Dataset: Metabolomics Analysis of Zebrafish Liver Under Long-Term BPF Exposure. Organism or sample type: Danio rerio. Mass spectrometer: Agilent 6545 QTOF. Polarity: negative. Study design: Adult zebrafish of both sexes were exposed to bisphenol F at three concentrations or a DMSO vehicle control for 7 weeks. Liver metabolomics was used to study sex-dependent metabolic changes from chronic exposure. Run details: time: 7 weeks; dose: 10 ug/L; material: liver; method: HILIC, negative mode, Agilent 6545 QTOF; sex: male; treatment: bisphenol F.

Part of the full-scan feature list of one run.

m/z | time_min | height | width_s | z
119.0 | 0.56 | 1.1e4 | 10 | -
171.0 | 0.65 | 5.3e2 | 15 | -
83.0 | 0.68 | 6.7e2 | 16 | -
89.0 | 0.68 | 6.3e2 | 17 | -
336.9 | 0.70 | 7.5e2 | 14 | -
104.0 | 0.71 | 1.1e3 | 18 | -
143.1 | 0.71 | 5.3e2 | 10 | -
250.0 | 0.76 | 7.9e2 | 26 | -
169.1 | 0.76 | 7.3e2 | 16 | -
166.1 | 0.78 | 2.6e3 | 19 | -
173.0 | 0.78 | 2.1e3 | 15 | -
116.9 | 0.78 | 1.3e3 | 17 | -
84.0 | 0.78 | 7.6e2 | 25 | -
208.9 | 0.78 | 6.2e2 | 14 | -
143.1 | 0.81 | 5.4e2 | 8 | -
249.0 | 0.86 | 4.9e4 | 27 | -
865.5 | 0.89 | 2.4e5 | 5 | 1
509.3 | 0.89 | 9.9e4 | 6 | 1
507.3 | 0.89 | 1.2e3 | 6 | -
489.3 | 0.89 | 1.2e3 | 7 | 1
495.3 | 0.89 | 7.7e2 | 6 | -
325.2 | 0.91 | 1.7e4 | 6 | 1
473.3 | 0.91 | 1.3e4 | 6 | 1
339.2 | 0.91 | 1.0e4 | 6 | 1
590.4 | 0.91 | 1.8e3 | 6 | -
535.3 | 0.91 | 1.3e3 | 5 | -
525.3 | 0.91 | 8.2e2 | 7 | -
773.5 | 0.91 | 8.1e2 | 5 | -
279.2 | 0.91 | 7.2e2 | 8 | -
481.3 | 0.91 | 5.6e2 | 5 | -
465.3 | 0.91 | 4.9e2 | 4 | -
311.2 | 0.93 | 1.9e4 | 6 | 1
297.2 | 0.93 | 5.8e3 | 6 | 1
321.2 | 0.93 | 4.5e3 | 6 | 1
312.2 | 0.93 | 3.1e3 | 6 | 1
265.1 | 0.93 | 1.6e3 | 8 | -
434.2 | 0.93 | 1.6e3 | 6 | 1
381.3 | 0.93 | 9.6e2 | 7 | -
793.6 | 0.93 | 8.6e2 | 6 | -
143.1 | 0.93 | 5.0e2 | 7 | -
283.3 | 0.94 | 1.1e5 | 3 | 1
309.3 | 0.94 | 9.7e3 | 3 | 1
605.4 | 0.94 | 9.7e3 | 5 | 1
362.2 | 0.94 | 8.7e3 | 7 | 1
337.3 | 0.94 | 3.0e3 | 7 | 1
229.1 | 0.94 | 2.0e3 | 6 | -
388.2 | 0.94 | 1.4e3 | 6 | -
390.3 | 0.94 | 1.4e3 | 6 | -
269.2 | 0.94 | 1.4e3 | 3 | -
591.4 | 0.94 | 1.3e3 | 7 | 1
719.5 | 0.94 | 9.9e2 | 6 | 1
386.2 | 0.94 | 8.2e2 | 6 | -
655.4 | 0.94 | 7.4e2 | 6 | 1
370.0 | 0.94 | 6.3e2 | 6 | -
295.2 | 0.94 | 5.7e2 | 8 | -
408.2 | 0.94 | 5.5e2 | 6 | -
360.2 | 0.94 | 5.5e2 | 10 | -
327.2 | 0.96 | 4.9e5 | 7 | 1
281.3 | 0.96 | 1.7e5 | 7 | 1
301.2 | 0.96 | 4.4e4 | 7 | 1
885.6 | 0.96 | 4.3e4 | 5 | 1
834.5 | 0.96 | 3.9e4 | 5 | 1
303.2 | 0.96 | 2.0e4 | 6 | 1
806.5 | 0.96 | 1.7e4 | 5 | 1
253.2 | 0.96 | 4.7e3 | 3 | 1
907.5 | 0.96 | 2.7e3 | 6 | 1
909.5 | 0.96 | 2.6e3 | 5 | 1
307.3 | 0.96 | 2.6e3 | 8 | 1
349.3 | 0.96 | 2.6e3 | 6 | 1
331.3 | 0.96 | 2.5e3 | 7 | 1
832.5 | 0.96 | 2.4e3 | 5 | 1
499.3 | 0.96 | 1.6e3 | 6 | 1
267.2 | 0.96 | 1.6e3 | 5 | -
911.6 | 0.96 | 1.5e3 | 6 | -
860.5 | 0.96 | 1.4e3 | 6 | 1
271.2 | 0.96 | 1.2e3 | 8 | -
878.5 | 0.96 | 9.6e2 | 6 | -
820.5 | 0.96 | 8.0e2 | 7 | -
332.2 | 0.96 | 8.0e2 | 7 | -
321.2 | 0.96 | 7.1e2 | 6 | -
871.5 | 0.96 | 5.8e2 | 6 | 1
355.3 | 0.96 | 5.4e2 | 7 | -
577.4 | 0.96 | 5.1e2 | 4 | -
255.2 | 0.98 | 3.0e5 | 8 | 1
279.2 | 0.98 | 9.5e4 | 7 | 1
883.5 | 0.98 | 2.9e4 | 5 | 1
881.5 | 0.98 | 8.7e3 | 6 | 1
857.5 | 0.98 | 5.6e3 | 6 | 1
277.2 | 0.98 | 2.5e3 | 8 | 1
855.5 | 0.98 | 2.5e3 | 6 | 1
454.2 | 0.98 | 1.6e3 | 6 | 1
879.5 | 0.98 | 1.4e3 | 6 | 1
905.5 | 0.98 | 1.1e3 | 5 | 1
241.2 | 0.98 | 1.0e3 | 8 | -
275.2 | 0.98 | 6.0e2 | 6 | -
621.4 | 0.98 | 5.9e2 | 6 | -
927.5 | 0.98 | 5.2e2 | 6 | -
378.2 | 0.99 | 1.9e3 | 7 | 1
297.2 | 0.99 | 9.9e2 | 8 | -
269.1 | 0.99 | 9.8e2 | 6 | -
555.3 | 0.99 | 8.8e2 | 6 | -
654.3 | 0.99 | 6.9e2 | 5 | -
293.2 | 1.01 | 8.0e4 | 6 | 1
429.4 | 1.01 | 2.6e4 | 5 | 1
697.3 | 1.01 | 3.3e3 | 4 | 1
227.2 | 1.01 | 2.9e3 | 8 | 1
536.5 | 1.01 | 2.1e3 | 5 | 1
236.1 | 1.01 | 9.6e2 | 5 | -
535.5 | 1.01 | 9.1e2 | 5 | -
513.3 | 1.01 | 9.0e2 | 8 | -
285.2 | 1.01 | 6.8e2 | 7 | -
445.4 | 1.01 | 6.6e2 | 5 | -
221.2 | 1.01 | 6.5e2 | 7 | -
266.6 | 1.01 | 5.1e2 | 8 | -
515.3 | 1.03 | 6.0e4 | 6 | 1
336.3 | 1.03 | 4.1e3 | 4 | 1
501.3 | 1.03 | 8.0e2 | 8 | -
248.1 | 1.03 | 5.2e2 | 11 | -
762.5 | 1.04 | 3.0e4 | 7 | 1
790.5 | 1.04 | 1.9e4 | 7 | 1
788.5 | 1.04 | 7.9e3 | 7 | 1
786.5 | 1.04 | 4.8e3 | 7 | 1
746.5 | 1.04 | 3.2e3 | 7 | 1
199.2 | 1.04 | 1.4e3 | 7 | -
346.1 | 1.04 | 1.1e3 | 8 | -
776.5 | 1.04 | 9.4e2 | 7 | -
772.5 | 1.04 | 7.6e2 | 10 | -
760.5 | 1.04 | 6.4e2 | 6 | -
814.5 | 1.04 | 6.2e2 | 8 | 1
774.5 | 1.04 | 5.2e2 | 13 | -
938.6 | 1.06 | 1.9e4 | 7 | 1
960.6 | 1.06 | 3.6e3 | 8 | 1
736.5 | 1.06 | 2.8e3 | 8 | 1
934.6 | 1.06 | 1.1e3 | 9 | 1
239.1 | 1.06 | 1.1e3 | 9 | -
916.6 | 1.06 | 9.1e2 | 8 | 1
918.6 | 1.06 | 8.0e2 | 7 | 1
185.1 | 1.06 | 7.2e2 | 13 | -
866.6 | 1.08 | 3.3e5 | 7 | 1
892.6 | 1.08 | 3.7e4 | 7 | 1
890.6 | 1.08 | 2.2e4 | 7 | 1
850.6 | 1.08 | 2.1e4 | 7 | 1
894.6 | 1.08 | 1.9e4 | 7 | 1
852.6 | 1.08 | 1.2e4 | 7 | 1
842.6 | 1.08 | 1.1e4 | 8 | 1
912.5 | 1.08 | 7.6e3 | 7 | 1
864.5 | 1.08 | 5.1e3 | 8 | -
880.6 | 1.08 | 3.4e3 | 7 | 1
914.6 | 1.08 | 2.7e3 | 8 | 1
878.6 | 1.08 | 2.5e3 | 6 | 1
920.6 | 1.08 | 2.4e3 | 8 | 1
816.6 | 1.08 | 2.4e3 | 9 | 1
848.6 | 1.08 | 2.3e3 | 8 | 1
876.6 | 1.08 | 2.2e3 | 7 | 1
888.5 | 1.08 | 1.5e3 | 8 | 1
932.6 | 1.08 | 1.4e3 | 9 | 1
874.6 | 1.08 | 1.4e3 | 7 | 1
826.6 | 1.08 | 1.3e3 | 8 | 1
922.6 | 1.08 | 1.0e3 | 8 | 1
915.6 | 1.08 | 9.7e2 | 9 | -
828.6 | 1.08 | 8.6e2 | 8 | 1
836.6 | 1.08 | 7.4e2 | 6 | 1
838.5 | 1.08 | 6.7e2 | 13 | 1
248.1 | 1.08 | 5.9e2 | 7 | -
832.6 | 1.08 | 5.5e2 | 7 | 1
197.1 | 1.08 | 5.3e2 | 4 | -
820.6 | 1.09 | 5.2e4 | 7 | 1
840.5 | 1.09 | 3.5e4 | 7 | 1
818.6 | 1.09 | 2.7e4 | 7 | 1
157.1 | 1.09 | 1.2e4 | 6 | 1
171.1 | 1.09 | 8.0e3 | 7 | 1
844.6 | 1.09 | 6.8e3 | 7 | 1
846.6 | 1.09 | 4.4e3 | 7 | 1
804.6 | 1.09 | 3.4e3 | 7 | 1
824.5 | 1.09 | 2.5e3 | 8 | 1
802.6 | 1.09 | 1.8e3 | 8 | 1
794.6 | 1.09 | 1.2e3 | 7 | 1
834.6 | 1.09 | 8.0e2 | 6 | 1
364.2 | 1.09 | 5.4e2 | 8 | -
830.6 | 1.09 | 5.4e2 | 6 | -
260.1 | 1.11 | 5.3e2 | 6 | -
545.3 | 1.11 | 5.0e2 | 9 | -
143.1 | 1.13 | 2.2e3 | 4 | -
165.0 | 1.13 | 1.4e3 | 6 | -
183.0 | 1.14 | 6.9e2 | 18 | -
531.3 | 1.16 | 2.8e5 | 8 | 1
69.0 | 1.16 | 2.9e3 | 5 | -
529.3 | 1.16 | 1.6e3 | 13 | 1
114.9 | 1.16 | 1.3e3 | 12 | -
113.0 | 1.18 | 1.8e4 | 5 | -
498.3 | 1.18 | 2.5e3 | 6 | 1
222.1 | 1.18 | 8.6e2 | 7 | -
763.6 | 1.19 | 6.3e3 | 7 | 1
185.0 | 1.19 | 9.7e2 | 7 | -
92.0 | 1.19 | 6.8e2 | 43 | -
220.1 | 1.19 | 6.3e2 | 7 | -
747.6 | 1.19 | 5.4e2 | 7 | -
188.1 | 1.21 | 5.0e2 | 4 | -
486.3 | 1.23 | 2.0e3 | 5 | -
488.4 | 1.23 | 1.5e3 | 5 | -
568.3 | 1.23 | 1.4e3 | 6 | -
129.1 | 1.23 | 1.1e3 | 7 | -
643.3 | 1.23 | 6.3e2 | 4 | -
638.4 | 1.23 | 6.2e2 | 4 | -
628.3 | 1.24 | 3.6e4 | 5 | 1
524.3 | 1.24 | 1.3e4 | 4 | 1
650.4 | 1.24 | 7.9e3 | 5 | 1
610.4 | 1.24 | 5.9e3 | 5 | 1
129.1 | 1.24 | 3.4e3 | 6 | -
599.3 | 1.24 | 3.3e3 | 5 | 1
619.3 | 1.24 | 3.0e3 | 5 | 1
506.3 | 1.24 | 2.2e3 | 6 | 1
612.3 | 1.24 | 1.8e3 | 5 | 1
484.3 | 1.24 | 1.2e3 | 4 | -
115.1 | 1.24 | 1.1e3 | 7 | -
634.4 | 1.24 | 7.2e2 | 4 | -
144.1 | 1.24 | 6.8e2 | 6 | -
617.3 | 1.24 | 6.6e2 | 4 | -
160.1 | 1.24 | 6.4e2 | 6 | -
424.3 | 1.24 | 5.5e2 | 4 | -
481.2 | 1.24 | 5.3e2 | 9 | -
584.4 | 1.26 | 6.1e4 | 4 | 1
582.3 | 1.26 | 5.3e4 | 5 | 1
480.3 | 1.26 | 2.5e4 | 4 | 1
568.4 | 1.26 | 4.2e3 | 3 | 1
478.3 | 1.26 | 4.0e3 | 4 | 1
602.3 | 1.26 | 3.4e3 | 5 | 1
566.3 | 1.26 | 3.0e3 | 5 | 1
460.3 | 1.26 | 2.5e3 | 5 | -
547.3 | 1.26 | 2.1e3 | 5 | -
436.3 | 1.26 | 1.8e3 | 4 | -
622.3 | 1.26 | 1.6e3 | 5 | -
604.3 | 1.26 | 1.3e3 | 4 | -
237.1 | 1.26 | 1.2e3 | 9 | -
437.3 | 1.26 | 1.2e3 | 4 | -
597.3 | 1.26 | 1.0e3 | 5 | -
253.2 | 1.26 | 8.6e2 | 4 | -
398.3 | 1.26 | 8.3e2 | 4 | -
494.3 | 1.26 | 7.6e2 | 5 | -
500.3 | 1.26 | 7.3e2 | 6 | -
571.3 | 1.26 | 7.2e2 | 4 | -
352.3 | 1.26 | 7.1e2 | 23 | -
606.3 | 1.26 | 6.8e2 | 4 | -
556.3 | 1.28 | 5.7e5 | 4 | 1
540.3 | 1.28 | 3.5e4 | 4 | 1
580.3 | 1.28 | 2.5e4 | 4 | -
242.0 | 1.28 | 2.0e4 | 4 | 1
452.3 | 1.28 | 1.6e4 | 4 | 1
91.0 | 1.28 | 1.4e4 | 44 | -
409.2 | 1.28 | 1.2e4 | 4 | 1
570.3 | 1.28 | 6.2e3 | 5 | 1
208.1 | 1.28 | 5.3e3 | 4 | -
103.0 | 1.28 | 3.3e3 | 5 | -
554.3 | 1.28 | 1.9e3 | 4 | -
476.3 | 1.28 | 1.7e3 | 5 | -
435.2 | 1.28 | 1.6e3 | 5 | -
564.3 | 1.28 | 1.5e3 | 4 | -
568.3 | 1.28 | 1.2e3 | 6 | -
569.3 | 1.28 | 9.7e2 | 5 | -
496.3 | 1.28 | 7.5e2 | 4 | -
75.0 | 1.28 | 7.2e2 | 44 | -
213.1 | 1.28 | 7.0e2 | 5 | -
433.2 | 1.28 | 6.8e2 | 5 | -
121.0 | 1.28 | 6.1e2 | 47 | -
87.0 | 1.28 | 5.7e2 | 53 | -
234.1 | 1.29 | 6.2e3 | 3 | -
514.3 | 1.29 | 4.2e3 | 4 | -
134.0 | 1.29 | 1.1e3 | 4 | -
228.0 | 1.29 | 8.3e2 | 6 | -
277.1 | 1.29 | 8.0e2 | 7 | -
123.9 | 1.31 | 7.2e2 | 24 | -
215.1 | 1.33 | 7.0e2 | 10 | -
89.0 | 1.33 | 6.2e2 | 10 | -
125.9 | 1.33 | 5.3e2 | 25 | -
169.1 | 1.34 | 1.6e3 | 10 | -
214.0 | 1.34 | 6.3e2 | 7 | -
184.1 | 1.34 | 5.3e2 | 9 | -
173.0 | 1.37 | 2.4e3 | 12 | -
84.0 | 1.37 | 1.6e3 | 18 | -
209.0 | 1.39 | 5.2e2 | 21 | -
705.3 | 1.41 | 1.0e3 | 11 | -
560.9 | 1.49 | 5.9e2 | 23 | -
194.9 | 1.52 | 1.6e3 | 26 | -
208.1 | 1.56 | 1.4e3 | 7 | -
157.1 | 1.57 | 5.8e2 | 24 | -
339.9 | 1.64 | 1.5e3 | 63 | -
337.9 | 1.66 | 3.9e3 | 59 | 1
136.0 | 1.67 | 8.3e2 | 10 | -
293.2 | 1.67 | 7.4e2 | 22 | -
101.0 | 1.69 | 8.1e2 | 8 | -
840.5 | 1.69 | 7.8e2 | 11 | 1
213.1 | 1.69 | 6.5e2 | 8 | -
256.1 | 1.69 | 4.9e2 | 23 | -
325.2 | 1.71 | 1.3e3 | 25 | 1
258.9 | 1.71 | 6.7e2 | 12 | -
166.1 | 1.72 | 8.0e3 | 12 | 1
866.5 | 1.72 | 4.8e3 | 12 | 1
820.6 | 1.72 | 1.9e3 | 12 | 1
250.0 | 1.72 | 1.4e3 | 48 | -
818.5 | 1.72 | 7.8e2 | 12 | 1
894.6 | 1.72 | 7.5e2 | 11 | 1
531.3 | 1.74 | 6.6e3 | 8 | 1
790.5 | 1.74 | 7.4e2 | 11 | 1
885.5 | 1.74 | 5.2e2 | 12 | 1
834.5 | 1.74 | 5.2e2 | 13 | -
242.0 | 1.76 | 1.6e4 | 10 | 1
311.2 | 1.76 | 1.4e3 | 31 | -
183.0 | 1.76 | 1.3e3 | 15 | -
762.5 | 1.76 | 6.9e2 | 13 | 1
850.6 | 1.76 | 6.1e2 | 14 | -
113.0 | 1.77 | 1.9e3 | 14 | -
101.0 | 1.77 | 7.1e2 | 12 | -
199.0 | 1.77 | 6.5e2 | 13 | -
249.0 | 1.79 | 1.2e5 | 18 | -
116.9 | 1.79 | 3.3e3 | 13 | -
325.2 | 1.79 | 1.2e3 | 6 | -
763.6 | 1.79 | 1.0e3 | 8 | 1
297.2 | 1.79 | 7.6e2 | 16 | -
97.0 | 1.79 | 7.3e2 | 12 | -
114.9 | 1.81 | 5.3e3 | 13 | -
228.0 | 1.81 | 3.1e3 | 5 | -
237.1 | 1.81 | 2.6e3 | 7 | 1
497.2 | 1.81 | 7.0e2 | 7 | -
570.3 | 1.81 | 5.3e2 | 6 | -
241.1 | 1.81 | 5.2e2 | 5 | -
582.3 | 1.82 | 1.3e4 | 3 | 1
584.4 | 1.82 | 1.3e4 | 4 | 1
628.3 | 1.82 | 4.5e3 | 4 | 1
568.3 | 1.82 | 1.2e3 | 4 | -
610.4 | 1.82 | 9.2e2 | 5 | -
650.4 | 1.82 | 9.0e2 | 4 | -
556.3 | 1.84 | 2.6e5 | 4 | 1
480.3 | 1.84 | 2.0e4 | 4 | -
452.3 | 1.84 | 1.7e4 | 4 | -
540.3 | 1.84 | 1.7e4 | 4 | 1
599.3 | 1.84 | 1.1e4 | 4 | -
580.3 | 1.84 | 7.2e3 | 4 | 1
524.3 | 1.84 | 7.1e3 | 4 | 1
619.3 | 1.84 | 6.6e3 | 3 | -
547.3 | 1.84 | 6.4e3 | 4 | 1
409.2 | 1.84 | 5.7e3 | 4 | -
478.3 | 1.84 | 3.5e3 | 4 | -
129.0 | 1.84 | 3.0e3 | 4 | -
571.3 | 1.84 | 1.8e3 | 3 | -
436.3 | 1.84 | 1.7e3 | 4 | -
238.1 | 1.84 | 8.6e2 | 5 | -
121.0 | 1.86 | 2.8e4 | 4 | -
514.3 | 1.86 | 1.8e4 | 4 | 1
91.0 | 1.86 | 1.1e4 | 117 | -
117.1 | 1.86 | 8.7e3 | 4 | -
101.1 | 1.86 | 2.1e3 | 4 | -
496.3 | 1.86 | 1.7e3 | 4 | -
568.3 | 1.86 | 1.7e3 | 4 | -
709.3 | 1.86 | 1.3e3 | 3 | -
215.1 | 1.86 | 9.6e2 | 3 | -
283.3 | 1.87 | 1.5e3 | 41 | -
341.1 | 1.87 | 7.4e2 | 5 | -
75.0 | 1.87 | 6.5e2 | 109 | -
157.1 | 1.87 | 5.4e2 | 11 | -
134.0 | 1.89 | 6.6e3 | 6 | -
134.0 | 1.89 | 1.4e3 | 6 | -
81.0 | 1.89 | 7.8e2 | 5 | -
89.0 | 1.89 | 5.2e2 | 8 | -
125.0 | 1.91 | 5.0e2 | 5 | -
556.4 | 1.94 | 9.4e2 | 8 | -
234.1 | 1.97 | 1.7e4 | 8 | 1
408.0 | 1.97 | 1.8e3 | 9 | 1
105.0 | 1.97 | 7.7e2 | 9 | -
469.2 | 1.97 | 7.3e2 | 6 | -
177.0 | 1.97 | 6.3e2 | 9 | -
145.0 | 1.99 | 2.0e4 | 8 | 1
127.0 | 1.99 | 2.4e3 | 8 | -
87.0 | 1.99 | 8.4e2 | 18 | -
229.0 | 2.00 | 1.0e3 | 9 | -
157.1 | 2.05 | 5.4e2 | 8 | -
498.3 | 2.07 | 5.4e3 | 10 | 1
111.0 | 2.09 | 1.6e3 | 8 | -
143.1 | 2.09 | 6.8e2 | 28 | -
672.3 | 2.09 | 6.4e2 | 9 | 1
85.0 | 2.09 | 5.2e2 | 38 | -
83.0 | 2.12 | 8.9e2 | 40 | -
194.9 | 2.14 | 1.6e3 | 37 | -
97.0 | 2.14 | 5.5e2 | 32 | -
185.0 | 2.19 | 6.0e2 | 11 | -
210.0 | 2.20 | 1.3e3 | 11 | -
103.0 | 2.22 | 3.7e3 | 12 | -
115.1 | 2.22 | 8.2e2 | 35 | -
157.1 | 2.22 | 6.3e2 | 41 | -
87.0 | 2.22 | 5.7e2 | 18 | -
169.1 | 2.22 | 5.4e2 | 83 | -
111.0 | 2.24 | 2.8e3 | 7 | -
350.2 | 2.25 | 6.1e2 | 10 | -
336.9 | 2.25 | 5.3e2 | 37 | -
173.0 | 2.35 | 1.7e3 | 35 | -
143.1 | 2.37 | 6.3e2 | 24 | -
96.0 | 2.39 | 7.0e2 | 135 | -
195.0 | 2.44 | 1.3e3 | 9 | -
126.9 | 2.49 | 5.1e2 | 6 | -
220.1 | 2.50 | 2.1e3 | 21 | -
101.0 | 2.52 | 5.7e2 | 40 | -
